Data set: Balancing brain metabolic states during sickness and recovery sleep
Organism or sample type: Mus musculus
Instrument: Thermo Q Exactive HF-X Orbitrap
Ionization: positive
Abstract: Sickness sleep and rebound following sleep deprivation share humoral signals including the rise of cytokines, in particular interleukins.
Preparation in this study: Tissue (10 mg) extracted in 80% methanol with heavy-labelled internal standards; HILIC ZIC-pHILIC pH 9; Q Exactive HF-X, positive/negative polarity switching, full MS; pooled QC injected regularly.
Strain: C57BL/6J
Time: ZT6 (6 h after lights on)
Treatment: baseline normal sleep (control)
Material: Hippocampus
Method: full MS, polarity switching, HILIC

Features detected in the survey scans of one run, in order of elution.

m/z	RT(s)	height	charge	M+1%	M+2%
480.114	501	8.3e5	-	-	-
116.143	501	4.0e5	-	-	-
346.106	501	3.7e5	-	-	-
309.093	501	3.5e5	-	-	-
124.087	502	4.2e6	-	-	-
265.084	502	3.0e6	1	10	-
296.097	502	1.8e6	1	12	14
360.149	502	1.3e6	1	11	-
84.044	502	8.2e5	-	-	-
304.082	502	5.3e5	-	-	-
166.086	502	3.2e5	-	-	-
161.092	502	2.8e5	-	-	-
360.059	502	2.7e5	-	-	-
162.112	503	1.7e6	-	-	-
148.004	503	1.6e6	-	-	-
212.089	503	1.4e6	-	-	-
95.013	503	9.7e5	-	-	-
141.018	503	7.2e5	-	-	-
122.084	503	5.9e5	-	-	-
129.018	503	5.3e5	-	-	-
301.107	503	4.0e5	-	-	-
320.090	503	3.8e5	-	-	-
127.080	503	2.8e5	-	-	-
107.065	504	4.6e6	-	-	-
143.048	504	3.2e6	-	-	-
245.080	504	2.0e6	-	-	-
124.072	504	1.9e6	1	17	-
194.066	504	1.8e6	-	-	-
773.075	504	9.2e5	-	-	-
495.108	504	7.0e5	-	-	-
523.046	504	6.7e5	-	-	-
121.062	504	5.7e5	-	-	-
250.090	504	4.6e5	-	-	-
398.032	504	3.7e5	-	-	-
124.079	504	3.3e5	-	-	-
351.157	504	3.0e5	-	-	-
138.599	504	2.8e5	-	-	-
78.067	505	2.2e6	-	-	-
212.101	505	1.3e6	-	-	-
276.191	505	9.6e5	-	-	-
620.122	505	7.4e5	-	-	-
304.149	505	2.9e5	-	-	-
212.121	506	8.2e5	-	-	-
810.131	506	4.7e5	-	-	-
552.082	506	3.7e5	-	-	-
301.985	506	2.6e5	-	-	-
241.129	507	3.0e6	1	17	-
128.026	507	2.2e6	-	-	-
563.572	507	5.1e5	-	-	-
205.118	507	4.5e5	-	-	-
139.111	507	3.9e5	-	-	-
191.102	509	5.2e6	-	-	-
126.017	509	2.1e6	-	-	-
442.127	509	1.7e6	-	-	-
753.089	509	8.4e5	-	-	-
689.087	509	5.7e5	-	-	-
195.122	509	5.4e5	-	-	-
265.072	509	5.2e5	-	-	-
125.000	510	3.6e6	-	-	-
126.026	510	2.1e6	-	-	-
813.600	510	1.3e6	1	61	-
689.584	510	8.9e5	-	-	-
697.099	510	8.9e5	1	68	-
626.580	510	5.4e5	-	-	-
355.069	510	5.2e5	-	-	-
171.138	510	4.7e5	-	-	-
259.106	511	5.4e6	-	-	-
98.984	511	2.0e6	-	-	-
102.127	511	1.4e6	-	-	-
429.087	511	1.1e6	-	-	-
634.592	511	8.5e5	-	-	-
441.130	511	5.2e5	-	-	-
938.614	511	4.6e5	-	-	-
876.107	512	2.3e6	1	34	-
446.118	512	1.1e6	-	-	-
464.142	512	1.1e6	-	-	-
361.086	513	5.3e6	-	-	-
108.011	513	4.6e6	-	-	-
283.109	513	3.2e6	-	-	-
751.093	513	2.2e6	1	47	-
145.044	513	1.9e6	-	-	-
518.091	513	1.7e6	-	-	-
503.060	513	1.6e6	-	-	-
233.113	513	1.5e6	-	-	-
252.036	513	1.4e6	-	-	-
259.078	513	1.3e6	-	-	-
86.096	513	1.3e6	-	-	-
378.046	513	1.2e6	-	-	-
327.007	513	6.5e5	-	-	-
126.011	514	5.7e6	-	-	-
127.019	514	3.1e6	-	-	-
262.604	514	2.5e6	-	-	-
174.087	514	2.4e6	-	-	-
240.099	514	1.2e6	-	-	-
126.048	514	1.1e6	-	-	-
768.119	514	9.1e5	-	-	-
469.196	514	8.2e5	-	-	-
125.611	514	8.1e5	-	-	-
126.434	514	7.1e5	-	-	-
440.060	514	6.7e5	-	-	-
